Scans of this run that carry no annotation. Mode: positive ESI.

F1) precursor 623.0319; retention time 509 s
289.9416	81
329.9582	56
331.9548	148
333.9475	52
351.9621	73
393.9702	215
395.9654	61
413.9767	118
415.9725	135
455.9895	240
457.9822	87
475.9921	208
477.9877	470
478.9910	55
540.0057	999
541.0067	110
558.0168	357
623.0321	934

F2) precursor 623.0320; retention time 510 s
289.9435	98
329.9608	56
331.9525	178
333.9476	53
351.9601	113
353.9566	80
393.9713	198
413.9764	142
415.9700	140
455.9872	279
457.9819	102
475.9947	227
477.9889	420
540.0046	953
541.0112	134
558.0182	368
559.0168	56
623.0323	999

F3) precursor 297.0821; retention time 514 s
95.0502	117
151.0704	56
177.0730	63
195.1116	99
209.0939	61
225.0418	204
229.0203	61
237.1127	61
248.9960	62
250.1653	78
265.0175	253
267.0063	420
267.9966	76
269.0010	108
281.0517	101
282.0526	95
283.0309	999
284.0320	300

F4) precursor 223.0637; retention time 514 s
114.9496	349
121.0726	289
155.9727	362
169.0310	504
177.9972	301
190.9997	547
204.0926	297
207.0313	999
209.0136	405
210.0105	495

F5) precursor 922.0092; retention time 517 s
147.9958	60
176.0748	50
373.1419	51
462.9860	50
522.2772	114
528.2446	49
544.2729	253
546.2674	56
677.9549	50
725.4177	51
790.0095	50
922.0102	999

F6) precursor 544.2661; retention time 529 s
111.1209	29
174.0399	26
248.1461	26
287.0103	26
330.1450	26
450.2234	26
544.2675	999

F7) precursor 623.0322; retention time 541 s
289.9407	70
331.9532	112
351.9594	113
353.9565	50
373.9648	51
391.9720	54
393.9717	208
395.9644	59
413.9773	132
415.9740	153
455.9849	178
457.9850	79
475.9920	211
477.9898	432
540.0056	999
541.0092	116
558.0167	397
623.0320	977

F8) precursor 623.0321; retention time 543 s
125.9921	64
274.9338	62
289.9435	90
290.9243	60
291.9375	55
331.9511	112
351.9590	101
393.9680	276
413.9770	137
415.9716	145
455.9833	228
457.9849	110
475.9929	260
477.9882	399
540.0058	999
541.0099	136
558.0153	348
623.0322	889

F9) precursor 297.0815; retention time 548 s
107.0608	54
207.0350	78
225.0405	244
226.0499	61
227.0203	60
229.0019	66
248.9825	82
265.0241	107
266.0244	109
266.9960	439
268.0059	80
268.9979	66
281.0490	73
282.0478	73
283.0312	999
283.9999	66
284.0354	253
285.0233	113

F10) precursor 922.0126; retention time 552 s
184.0739	48
239.2291	46
243.1139	46
371.1678	45
403.2040	43
532.1511	54
544.2675	189
545.2913	59
549.4889	91
550.4943	121
552.4954	61
609.2208	53
765.1687	43
922.0120	999

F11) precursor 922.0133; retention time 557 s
369.2197	39
449.1980	59
544.2739	120
549.4780	52
591.2759	41
922.0131	999

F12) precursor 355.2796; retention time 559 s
101.0451	36
116.0109	38
117.0348	36
119.0514	44
133.0710	131
137.0668	53
147.0870	43
163.0797	35
165.0996	42
177.1096	36
213.1644	38
279.2591	69
285.0083	106
303.0187	46
315.2618	49
342.0537	38
355.2824	999

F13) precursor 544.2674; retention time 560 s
121.1046	30
125.0246	31
178.1234	30
193.0072	30
209.0960	30
229.0544	37
251.0799	34
270.2417	34
285.0848	41
377.1768	31
542.2932	47
544.2647	999

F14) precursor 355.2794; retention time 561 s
107.0831	34
109.0453	49
119.0518	73
121.0610	38
126.0547	34
133.0700	213
134.0714	67
137.0612	34
147.0733	34
151.0809	56
151.1555	35
174.1052	34
223.0937	39
245.1805	36
297.2621	56
299.2010	61
308.1567	49
355.2811	999

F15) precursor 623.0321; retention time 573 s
287.9491	57
289.9415	57
331.9523	125
351.9597	65
353.9568	48
373.9667	62
393.9708	194
413.9753	152
415.9713	135
455.9839	194
457.9828	75
475.9932	183
477.9884	403
478.9836	57
540.0062	966
541.0087	135
558.0150	336
623.0312	999

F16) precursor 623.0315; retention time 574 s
289.9428	70
329.9577	43
331.9512	147
351.9595	87
353.9540	59
373.9657	51
393.9688	229
413.9761	114
415.9695	118
455.9867	171
457.9827	58
475.9936	235
477.9892	405
478.9895	49
540.0058	999
541.0098	132
558.0151	361
623.0317	897

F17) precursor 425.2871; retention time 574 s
195.1219	20
245.1331	20
280.1466	23
285.2307	20
306.1600	20
315.1099	27
324.3230	29
423.1970	24
425.2859	999

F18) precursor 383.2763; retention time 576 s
112.0800	125
126.0944	59
166.0880	80
175.0323	68
178.1217	50
180.1015	65
181.1091	51
206.1208	65
225.1563	81
234.1185	55
235.1166	65
256.1246	49
263.1796	74
291.1677	307
292.1703	91
336.2278	280
381.2836	331
383.2751	999

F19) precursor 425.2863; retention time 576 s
144.0505	74
145.0536	61
164.9948	66
168.0968	67
176.1047	84
206.1263	63
223.0937	87
243.1107	75
244.1342	63
249.1390	77
295.1483	67
315.1201	90
324.3205	77
379.2138	76
425.2858	999

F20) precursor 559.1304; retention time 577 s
223.0619	72
224.0670	32
225.0481	87
226.0488	32
227.0388	51
285.0086	34
286.0115	36
287.0062	56
299.0610	75
300.0626	45
301.0592	98
302.0565	27
303.0177	23
355.0669	27
356.0713	26
357.0682	105
358.0644	58
559.1292	999

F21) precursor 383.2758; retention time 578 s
126.0935	115
178.0872	61
180.1016	122
221.1006	55
225.1565	85
234.1091	279
235.1097	54
263.1743	79
279.1688	87
291.1703	346
306.1655	50
306.2162	64
336.2277	299
337.2247	85
381.1915	65
381.2408	53
381.2852	425
383.2762	999

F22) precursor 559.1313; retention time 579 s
223.0649	63
224.0655	48
225.0481	88
226.0455	66
227.0395	62
285.0125	37
287.0078	55
288.0050	28
299.0603	69
300.0613	58
301.0594	97
302.0579	25
305.0141	27
355.0695	41
356.0693	36
357.0651	69
358.0676	54
559.1318	999

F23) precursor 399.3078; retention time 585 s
135.1160	55
150.1258	50
161.0593	51
199.0288	47
213.9710	47
291.1722	92
336.2271	93
337.2299	90
341.0402	58
352.2187	49
399.3076	999

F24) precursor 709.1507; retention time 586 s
223.0574	49
224.0645	41
225.0442	61
227.0345	37
299.0651	74
300.0720	49
301.0613	60
303.0198	31
355.0630	53
356.0657	64
357.0634	78
359.0341	52
429.0823	40
430.1159	30
431.1037	33
432.0914	35
707.3542	65
709.1509	999

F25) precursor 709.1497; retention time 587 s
127.0902	45
223.0589	50
224.0687	46
225.0428	94
227.0462	48
263.1351	45
275.0498	69
285.0086	72
299.0641	96
300.0636	49
355.0731	90
356.0674	83
358.0682	80
361.0353	70
437.1974	57
544.2171	45
707.4946	67
709.1463	999

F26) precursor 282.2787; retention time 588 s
109.0439	57
109.1044	72
112.0783	65
134.0973	999
136.0922	58
176.0749	55
205.1938	68
210.1307	260
211.1333	329
212.1363	81
235.1502	83
238.1135	110

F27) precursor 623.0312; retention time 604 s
289.9429	68
291.9362	48
331.9544	90
349.9617	44
351.9589	64
391.9673	42
393.9689	208
413.9739	158
415.9715	130
455.9867	172
457.9857	82
475.9930	275
477.9894	385
478.9889	45
540.0057	999
541.0122	97
558.0154	366
623.0322	942

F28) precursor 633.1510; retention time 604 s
223.0633	118
225.0577	68
227.0432	46
285.0090	66
286.0093	55
287.0070	66
299.0618	77
301.0589	97
355.0674	117
356.0732	91
357.0682	213
358.0676	54
359.0597	45
360.0273	46
361.0245	77
373.0938	53
375.0793	45
633.1494	999

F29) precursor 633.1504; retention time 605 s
167.0559	29
223.0625	97
224.0641	50
225.0573	85
227.0412	44
285.0085	62
286.0083	44
287.0066	56
299.0619	91
300.0623	75
301.0601	94
355.0685	90
356.0687	91
357.0678	189
358.0680	67
360.0269	33
361.0258	49
633.1483	999

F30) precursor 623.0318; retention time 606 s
204.9730	51
289.9415	93
299.0635	50
331.9512	132
351.9586	107
353.9575	51
355.0709	81
393.9715	300
413.9740	205
415.9757	157
455.9857	220
457.9806	78
475.9930	228
477.9901	412
540.0063	999
541.0128	125
558.0147	315
623.0328	944

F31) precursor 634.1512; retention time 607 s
223.0651	34
224.0636	37
225.0593	51
227.0413	34
285.0119	30
286.0102	32
287.0071	54
288.0098	38
299.0609	48
300.0619	38
301.0606	84
302.0599	37
356.0707	60
357.0659	113
358.0674	79
359.0635	45
361.0247	39
634.1508	999

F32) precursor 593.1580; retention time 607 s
167.0546	767
239.0952	718
240.0944	285
266.9989	180
285.0093	999
286.0114	256
299.0600	824
300.0623	166
301.0613	147
303.0191	465
310.3074	269
311.3154	140
355.0695	943
356.0753	198
357.0649	147
373.0804	169
418.9975	219
419.9990	182

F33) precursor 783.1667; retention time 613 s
118.0865	43
124.0903	78
223.0648	56
224.0656	75
299.0610	73
301.0572	56
355.0672	56
356.0688	72
357.0636	121
358.0611	42
359.0322	46
360.0428	36
430.0925	41
495.2614	56
496.2701	62
551.3203	61
607.3882	76
783.1683	999

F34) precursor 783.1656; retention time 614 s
124.0894	134
223.0626	144
224.0600	56
225.0493	56
297.0824	56
299.0611	49
355.0638	93
356.0672	165
357.0685	112
361.0210	69
495.2598	102
496.2763	85
551.3375	112
552.3340	63
607.3822	123
608.3878	68
664.4421	97
783.1673	999

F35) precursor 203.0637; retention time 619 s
115.0579	62
121.0919	56
122.0737	63
131.0613	55
134.0994	53
163.0346	90
164.1037	56
170.0827	65
175.0354	54
188.0425	265
189.0417	110
189.1000	56
203.0651	999

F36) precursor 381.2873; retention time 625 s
109.1063	78
126.0928	239
157.1369	86
166.0893	95
180.0998	98
225.1616	179
234.1167	237
250.1440	70
279.1696	244
280.1715	86
291.1693	638
292.1708	172
293.2005	87
336.2264	592
337.2248	140
379.2376	80
379.2787	71
381.2850	999

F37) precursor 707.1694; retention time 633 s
167.0582	32
223.0639	72
225.0479	54
285.0113	36
287.0093	34
299.0640	77
300.0631	62
301.0604	77
355.0700	92
356.0703	104
357.0697	137
358.0693	40
359.0291	57
360.0303	50
361.0280	79
373.0967	42
431.0892	38
707.1698	999

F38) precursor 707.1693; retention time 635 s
223.0637	76
224.0637	32
225.0461	43
285.0098	48
287.0063	37
299.0624	87
300.0623	58
301.0577	59
355.0683	100
356.0678	87
357.0669	151
358.0648	44
359.0277	65
360.0273	53
361.0260	71
373.0966	34
431.0853	39
707.1669	999

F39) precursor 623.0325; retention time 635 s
290.9279	66
311.9534	49
331.9542	99
333.9494	72
349.9631	54
351.9579	107
353.9511	45
393.9695	223
413.9750	195
415.9684	111
455.9863	256
457.9804	66
475.9903	204
477.9881	445
540.0055	941
541.0087	154
558.0167	355
623.0308	999

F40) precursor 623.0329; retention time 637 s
289.9445	68
290.9272	57
291.9391	55
311.9464	55
331.9548	98
351.9626	90
393.9701	232
413.9766	149
415.9723	142
455.9845	206
457.9825	68
475.9951	245
477.9887	410
540.0060	999
541.0082	142
558.0192	265
559.0189	59
623.0312	937

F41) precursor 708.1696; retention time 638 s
223.0693	54
224.0662	77
225.0501	95
227.0359	63
269.9984	46
285.0157	56
286.0198	63
301.0634	59
355.0669	86
356.0658	89
357.0712	136
358.0664	79
360.0324	53
361.0254	123
362.0233	73
437.2010	70
495.2653	58
708.1697	999

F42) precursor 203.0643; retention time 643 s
118.0706	50
126.0639	55
132.0716	71
144.0649	83
145.0684	84
147.0805	51
161.1178	47
170.0824	73
188.0108	52
188.0410	156
190.0311	55
203.0649	999

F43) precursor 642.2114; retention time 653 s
167.0525	110
223.0648	308
225.0428	220
237.0782	805
238.0806	235
239.0945	172
267.0068	134
281.0546	111
285.0080	509
299.0620	706
300.0579	347
304.0237	123
355.0707	999
356.0706	280
357.0668	264
359.0285	397
371.1013	298
373.0696	125

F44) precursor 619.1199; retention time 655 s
290.0071	40
331.9489	74
393.9724	99
413.9771	50
415.9819	53
455.9893	103
475.9911	107
477.9904	173
540.0040	453
558.0199	188
559.5134	76
615.5789	65
616.5907	81
617.1179	999
619.1182	353

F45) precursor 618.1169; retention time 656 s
125.9937	82
223.0606	93
227.0454	103
299.0662	126
300.0627	77
301.0603	221
331.9558	101
393.9684	146
415.9770	102
455.9890	129
475.9945	319
477.9849	307
540.0084	804
558.0267	315
559.5219	152
615.5867	296
616.5838	191
618.1193	999

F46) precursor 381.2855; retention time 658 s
126.0933	88
178.0887	71
206.1149	178
223.1099	74
225.1574	99
234.1148	503
235.1142	85
236.1288	171
237.1344	86
279.1704	151
291.1689	661
292.1793	148
306.2225	127
308.1961	76
322.2094	94
336.2299	778
337.2272	98
381.2861	999

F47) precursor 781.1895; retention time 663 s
167.0562	37
223.0661	56
224.0641	33
225.0479	29
285.0090	50
299.0624	77
301.0584	41
355.0691	104
356.0666	80
357.0656	77
358.0680	45
359.0288	52
360.0290	35
361.0250	44
371.1013	37
372.1071	39
429.0810	29
781.1892	999

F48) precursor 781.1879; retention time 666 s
223.0637	38
285.0100	30
299.0617	62
300.0605	45
301.0599	39
355.0695	86
356.0682	80
357.0674	83
358.0677	34
359.0278	53
360.0288	42
361.0265	35
371.1003	27
372.1009	26
373.0962	25
430.0884	21
431.0856	25
781.1880	999

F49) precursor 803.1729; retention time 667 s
136.9983	52
167.0547	41
211.0210	47
285.0359	193
286.0417	41
359.0550	533
360.0554	169
361.0511	93
433.0782	43
467.1008	664
468.1029	323
469.1010	137
541.1206	999
542.1212	399
543.1144	348
544.1202	84
615.1357	81

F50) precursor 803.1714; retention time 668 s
285.0376	178
286.0418	53
359.0570	430
360.0562	156
361.0570	103
433.0738	64
467.1031	633
468.1000	212
469.1026	135
470.0990	52
541.1190	999
542.1198	362
543.1172	224

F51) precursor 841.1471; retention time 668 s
359.0522	63
541.1193	59
781.0988	59
781.1901	999
782.1868	699
783.1819	591
784.1891	214
785.1832	209
841.1543	173

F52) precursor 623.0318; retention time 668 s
204.9730	82
269.9357	80
289.9433	90
331.9500	165
351.9636	111
393.9703	184
395.9685	87
413.9798	199
415.9749	82
455.9899	246
457.9880	118
475.9942	319
477.9904	341
478.9811	78
540.0063	999
541.0111	142
558.0151	276
623.0319	878

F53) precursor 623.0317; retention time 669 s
274.9430	73
287.9531	107
329.9577	82
331.9543	96
351.9596	109
393.9661	206
395.9700	75
413.9753	209
415.9655	188
455.9868	304
457.9780	84
475.9912	187
477.9861	295
478.9855	81
540.0059	999
541.0068	136
558.0155	264
623.0328	768

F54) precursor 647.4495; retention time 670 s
95.0851	91
173.1140	75
195.0983	97
209.0141	57
299.1240	50
391.2098	221
422.0468	54
468.3779	84
475.3405	115
476.3454	56
489.3569	131
490.3602	58
574.3503	113
587.5510	121
604.3614	54
606.3049	49
645.4549	60
647.4463	999

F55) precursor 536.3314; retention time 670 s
147.1132	43
253.0405	314
254.0485	51
271.0594	107
281.2906	177
282.2791	999
283.2819	106
299.3056	292
300.3056	77
309.1023	319
310.1146	94
310.3152	46
331.1477	49
365.1625	219
366.1831	58
489.2622	63
499.2595	62
499.2946	60

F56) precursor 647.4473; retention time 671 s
181.0854	71
195.1010	143
299.1201	54
328.1284	72
391.2111	252
392.2137	102
393.2268	97
453.3628	95
454.3499	84
475.3326	144
476.3431	59
489.3519	221
490.3586	79
587.5560	77
588.5620	95
645.2635	59
645.3935	59
647.4534	999

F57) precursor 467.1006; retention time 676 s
132.9866	46
229.0581	110
239.1348	52
295.0235	55
311.1707	49
423.2415	56
431.0840	72
465.2200	48
467.1000	999

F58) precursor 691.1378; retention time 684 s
195.0996	27
223.0637	65
224.0640	49
225.0535	52
226.0533	33
283.0432	20
287.0053	23
299.0581	58
300.0596	48
301.0560	55
303.0570	28
355.0670	49
356.0698	34
357.0685	52
358.0705	30
687.4839	36
688.5107	31
691.1373	999

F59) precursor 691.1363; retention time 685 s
223.0637	68
224.0666	37
225.0481	65
226.0452	36
227.0382	29
285.0122	17
286.0138	18
287.0081	26
299.0620	84
300.0580	61
301.0599	75
355.0677	68
356.0698	56
357.0692	30
358.0695	17
359.0296	36
431.0846	17
691.1373	999

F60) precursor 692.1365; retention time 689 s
132.9943	71
223.0604	115
224.0647	104
225.0337	65
226.0583	71
227.0442	108
286.0100	75
286.9930	77
287.9961	65
299.0500	168
299.0757	96
301.0545	163
356.0629	96
357.0628	241
373.0762	65
385.2671	64
432.0834	73
692.1404	999

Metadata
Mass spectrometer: maXis
Run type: blank
Method: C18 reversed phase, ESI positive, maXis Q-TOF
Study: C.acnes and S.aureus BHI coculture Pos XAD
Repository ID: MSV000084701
